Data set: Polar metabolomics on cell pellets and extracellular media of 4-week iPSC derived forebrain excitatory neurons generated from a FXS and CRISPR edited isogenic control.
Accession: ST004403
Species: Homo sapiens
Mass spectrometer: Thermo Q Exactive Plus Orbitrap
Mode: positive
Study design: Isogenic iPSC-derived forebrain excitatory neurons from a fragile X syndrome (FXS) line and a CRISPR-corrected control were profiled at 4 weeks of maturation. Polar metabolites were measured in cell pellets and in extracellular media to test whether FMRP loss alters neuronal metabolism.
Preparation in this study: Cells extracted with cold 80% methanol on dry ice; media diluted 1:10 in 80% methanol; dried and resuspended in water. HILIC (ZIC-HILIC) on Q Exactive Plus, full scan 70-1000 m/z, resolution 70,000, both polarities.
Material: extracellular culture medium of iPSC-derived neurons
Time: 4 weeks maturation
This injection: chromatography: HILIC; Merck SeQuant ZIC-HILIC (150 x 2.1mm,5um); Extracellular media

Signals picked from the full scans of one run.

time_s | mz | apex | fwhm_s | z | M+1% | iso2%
788 | 149.096 | 4.7e4 | 16 | - | - | -
788 | 391.052 | 4.4e4 | 25 | - | - | -
788 | 147.169 | 4.4e4 | 58 | - | - | -
788 | 160.116 | 4.1e4 | 29 | - | - | -
788 | 191.180 | 3.9e4 | 12 | - | - | -
788 | 383.217 | 3.8e4 | 16 | - | - | -
789 | 175.134 | 2.2e5 | 16 | - | - | -
789 | 582.272 | 6.3e4 | 28 | - | - | -
789 | 238.180 | 5.3e4 | 57 | - | - | -
791 | 339.042 | 5.9e4 | 26 | - | - | -
791 | 181.122 | 4.4e4 | 10 | - | - | -
792 | 325.047 | 9.2e4 | 27 | - | - | -
792 | 183.113 | 5.1e4 | 51 | - | - | -
792 | 145.934 | 5.0e4 | 10 | - | - | -
792 | 257.039 | 4.3e4 | 20 | - | - | -
794 | 276.074 | 7.7e4 | 33 | - | - | -
795 | 160.901 | 4.8e4 | 9 | - | - | -
795 | 209.154 | 4.0e4 | 22 | - | - | -
797 | 127.098 | 6.2e4 | 17 | - | - | -
797 | 145.108 | 5.0e4 | 7 | - | - | -
797 | 185.128 | 4.0e4 | 10 | - | - | -
798 | 139.098 | 6.1e4 | 141 | - | - | -
798 | 197.092 | 4.7e4 | 10 | - | - | -
798 | 110.097 | 4.1e4 | 29 | - | - | -
798 | 137.065 | 4.1e4 | 9 | - | - | -
798 | 158.986 | 3.6e4 | 13 | - | - | -
798 | 98.080 | 3.1e4 | 14 | - | - | -
800 | 164.107 | 6.7e4 | 151 | - | - | -
801 | 96.056 | 5.4e4 | 94 | - | - | -
801 | 194.154 | 4.6e4 | 38 | - | - | -
802 | 178.086 | 3.8e4 | 13 | - | - | -
804 | 188.107 | 5.7e4 | 25 | - | - | -
805 | 280.169 | 7.2e4 | 41 | - | - | -
805 | 136.112 | 4.7e4 | 16 | - | - | -
805 | 132.150 | 4.1e4 | 17 | - | - | -
807 | 160.901 | 5.2e4 | 13 | - | - | -
807 | 193.122 | 4.6e4 | 52 | - | - | -
807 | 326.280 | 3.7e4 | 28 | - | - | -
807 | 170.081 | 3.7e4 | 25 | - | - | -
808 | 139.123 | 7.2e5 | 9 | - | - | -
808 | 139.018 | 7.2e5 | 115 | 1 | 4 | -
808 | 165.102 | 6.6e4 | 147 | - | - | -
808 | 191.180 | 5.1e4 | 48 | - | - | -
808 | 149.096 | 4.8e4 | 86 | - | - | -
808 | 242.907 | 4.2e4 | 20 | - | - | -
808 | 123.117 | 3.5e4 | 12 | - | - | -
810 | 279.101 | 5.9e4 | 42 | - | - | -
810 | 126.103 | 5.4e4 | 73 | - | - | -
810 | 217.950 | 5.1e4 | 150 | - | - | -
810 | 133.076 | 4.8e4 | 71 | - | - | -
810 | 164.921 | 3.7e4 | 10 | - | - | -
810 | 178.159 | 3.1e4 | 9 | - | - | -
811 | 74.100 | 8.5e4 | 6 | - | - | -
811 | 192.138 | 6.7e4 | 13 | - | - | -
811 | 212.165 | 5.3e4 | 28 | - | - | -
811 | 271.143 | 4.1e4 | 23 | - | - | -
811 | 190.144 | 3.7e4 | 13 | - | - | -
811 | 159.169 | 3.1e4 | 16 | - | - | -
814 | 135.081 | 4.6e4 | 38 | - | - | -
814 | 150.027 | 4.4e4 | 42 | - | - | -
814 | 119.061 | 3.2e4 | 12 | - | - | -
817 | 242.999 | 5.1e4 | 57 | - | - | -
817 | 137.107 | 4.6e4 | 44 | - | - | -
817 | 117.091 | 3.9e4 | 15 | - | - | -
817 | 178.098 | 3.8e4 | 13 | - | - | -
817 | 173.092 | 3.4e4 | 9 | - | - | -
817 | 163.087 | 3.0e4 | 9 | - | - | -
818 | 215.158 | 6.3e4 | 44 | - | - | -
818 | 221.023 | 4.6e4 | 32 | - | - | -
818 | 127.098 | 3.8e4 | 15 | - | - | -
818 | 158.986 | 3.7e4 | 15 | - | - | -
818 | 222.098 | 3.4e4 | 10 | - | - | -
820 | 201.973 | 9.4e4 | 144 | - | - | -
820 | 218.984 | 6.0e4 | 95 | - | - | -
820 | 120.102 | 4.5e4 | 17 | - | - | -
820 | 123.007 | 3.7e4 | 19 | - | - | -
821 | 127.062 | 4.2e4 | 17 | - | - | -
821 | 178.108 | 3.6e4 | 10 | - | - | -
823 | 142.098 | 4.4e4 | 38 | - | - | -
824 | 178.059 | 7.8e4 | 131 | - | - | -
824 | 96.958 | 5.1e4 | 167 | - | - | -
824 | 200.237 | 4.9e4 | 17 | - | - | -
826 | 111.075 | 5.1e4 | 41 | - | - | -
826 | 143.118 | 4.5e4 | 96 | - | - | -
826 | 182.081 | 3.7e4 | 7 | - | - | -
826 | 216.123 | 3.6e4 | 25 | - | - | -
826 | 234.149 | 3.2e4 | 10 | - | - | -
826 | 373.322 | 3.1e4 | 13 | - | - | -
827 | 242.907 | 5.5e4 | 26 | - | - | -
827 | 168.066 | 5.0e4 | 39 | - | - | -
827 | 164.093 | 4.6e4 | 45 | - | - | -
827 | 140.021 | 4.1e4 | 13 | - | - | -
827 | 358.234 | 4.0e4 | 13 | - | - | -
827 | 220.170 | 3.0e4 | 10 | - | - | -
829 | 263.146 | 4.4e4 | 23 | - | - | -
829 | 284.207 | 4.3e4 | 16 | - | - | -
830 | 214.217 | 3.4e4 | 22 | - | - | -
831 | 168.069 | 5.7e4 | 17 | - | - | -
831 | 203.184 | 3.3e4 | 10 | - | - | -
831 | 139.075 | 3.1e4 | 10 | - | - | -
833 | 180.044 | 1.5e5 | 160 | - | - | -
833 | 180.904 | 5.8e4 | 128 | - | - | -
833 | 97.065 | 4.8e4 | 71 | - | - | -
833 | 174.149 | 4.7e4 | 17 | - | - | -
833 | 105.070 | 4.4e4 | 110 | - | - | -
833 | 206.190 | 4.1e4 | 29 | - | - | -
834 | 197.009 | 8.0e4 | 155 | - | - | -
836 | 429.279 | 4.4e4 | 22 | - | - | -
836 | 281.164 | 4.1e4 | 36 | - | - | -
836 | 107.086 | 4.1e4 | 12 | - | - | -
836 | 226.180 | 4.0e4 | 74 | - | - | -
836 | 136.112 | 3.9e4 | 35 | - | - | -
836 | 110.097 | 3.5e4 | 12 | - | - | -
836 | 274.057 | 3.4e4 | 15 | - | - | -
836 | 193.109 | 3.2e4 | 12 | - | - | -
837 | 198.001 | 4.3e4 | 28 | - | - | -
837 | 137.065 | 3.6e4 | 15 | - | - | -
839 | 222.921 | 7.6e4 | 176 | - | - | -
839 | 226.904 | 4.3e4 | 97 | - | - | -
839 | 145.170 | 4.2e4 | 77 | - | - | -
839 | 160.901 | 4.2e4 | 20 | - | - | -
839 | 192.175 | 3.7e4 | 12 | - | - | -
839 | 150.066 | 3.6e4 | 16 | - | - | -
839 | 173.092 | 3.6e4 | 13 | - | - | -
840 | 123.117 | 4.4e4 | 35 | - | - | -
840 | 212.165 | 3.7e4 | 17 | - | - | -
840 | 211.108 | 3.6e4 | 19 | - | - | -
842 | 112.040 | 3.8e4 | 26 | - | - | -
843 | 145.108 | 5.9e4 | 54 | - | - | -
843 | 358.233 | 4.5e4 | 13 | - | - | -
843 | 121.084 | 3.6e4 | 16 | - | - | -
845 | 203.007 | 1.5e5 | 157 | - | - | -
845 | 179.093 | 5.3e4 | 64 | - | - | -
845 | 326.280 | 4.7e4 | 58 | - | - | -
845 | 195.088 | 4.4e4 | 48 | - | - | -
845 | 389.345 | 4.1e4 | 17 | - | - | -
845 | 127.062 | 3.0e4 | 17 | - | - | -
846 | 244.902 | 5.6e4 | 65 | - | - | -
846 | 129.055 | 5.5e4 | 157 | - | - | -
846 | 135.117 | 3.7e4 | 28 | - | - | -
847 | 340.268 | 5.1e4 | 64 | - | - | -
847 | 84.064 | 5.0e4 | 41 | - | - | -
847 | 181.122 | 4.8e4 | 46 | - | - | -
847 | 170.081 | 4.5e4 | 25 | - | - | -
847 | 164.921 | 4.4e4 | 52 | - | - | -
847 | 221.023 | 3.9e4 | 13 | - | - | -
847 | 198.128 | 3.8e4 | 32 | - | - | -
847 | 234.149 | 3.6e4 | 15 | - | - | -
847 | 213.094 | 3.3e4 | 29 | - | - | -
849 | 124.004 | 5.1e4 | 54 | - | - | -
850 | 209.139 | 4.2e4 | 44 | - | - | -
852 | 162.076 | 5.6e4 | 71 | - | - | -
852 | 286.310 | 5.1e4 | 153 | - | - | -
853 | 232.170 | 4.5e4 | 16 | - | - | -
853 | 192.102 | 4.2e4 | 57 | - | - | -
853 | 311.269 | 4.2e4 | 17 | - | - | -
853 | 219.983 | 4.2e4 | 17 | - | - | -
855 | 383.217 | 5.0e4 | 71 | - | - | -
855 | 140.021 | 4.3e4 | 26 | - | - | -
855 | 203.184 | 4.2e4 | 26 | - | - | -
855 | 220.206 | 4.1e4 | 47 | - | - | -
855 | 115.070 | 4.0e4 | 15 | - | - | -
855 | 113.104 | 3.3e4 | 45 | - | - | -
856 | 209.190 | 4.9e4 | 58 | - | - | -
856 | 284.207 | 4.3e4 | 12 | - | - | -
856 | 120.102 | 3.8e4 | 28 | - | - | -
858 | 314.269 | 6.0e4 | 154 | - | - | -
858 | 388.181 | 4.7e4 | 20 | - | - | -
858 | 111.075 | 4.2e4 | 29 | - | - | -
858 | 200.201 | 3.7e4 | 28 | - | - | -
859 | 268.893 | 4.5e4 | 31 | - | - | -
859 | 266.080 | 4.5e4 | 65 | - | - | -
859 | 222.098 | 4.5e4 | 10 | - | - | -
859 | 206.190 | 4.5e4 | 29 | - | - | -
859 | 160.965 | 4.1e4 | 20 | - | - | -
859 | 96.064 | 3.5e4 | 13 | - | - | -
859 | 121.084 | 3.5e4 | 23 | - | - | -
861 | 168.069 | 5.7e4 | 13 | - | - | -
861 | 185.184 | 4.3e4 | 35 | - | - | -
861 | 217.191 | 4.3e4 | 35 | - | - | -
862 | 144.077 | 5.4e4 | 92 | - | - | -
862 | 170.081 | 4.7e4 | 25 | - | - | -
862 | 183.102 | 4.2e4 | 17 | - | - | -
863 | 94.046 | 7.8e4 | 100 | - | - | -
863 | 184.920 | 3.8e4 | 23 | - | - | -
863 | 256.983 | 3.8e4 | 12 | - | - | -
863 | 112.062 | 3.4e4 | 19 | - | - | -
865 | 185.117 | 4.2e4 | 15 | - | - | -
865 | 212.165 | 4.1e4 | 19 | - | - | -
865 | 159.100 | 3.8e4 | 19 | - | - | -
865 | 106.053 | 3.7e4 | 12 | - | - | -
865 | 163.108 | 3.4e4 | 15 | - | - | -
866 | 389.345 | 5.0e4 | 13 | - | - | -
866 | 178.098 | 4.7e4 | 20 | - | - | -
866 | 115.076 | 4.2e4 | 60 | - | - | -
866 | 240.143 | 3.8e4 | 35 | - | - | -
866 | 211.097 | 3.4e4 | 9 | - | - | -
866 | 197.092 | 3.4e4 | 9 | - | - | -
868 | 171.077 | 3.5e4 | 20 | - | - | -
869 | 260.072 | 6.0e4 | 142 | - | - | -
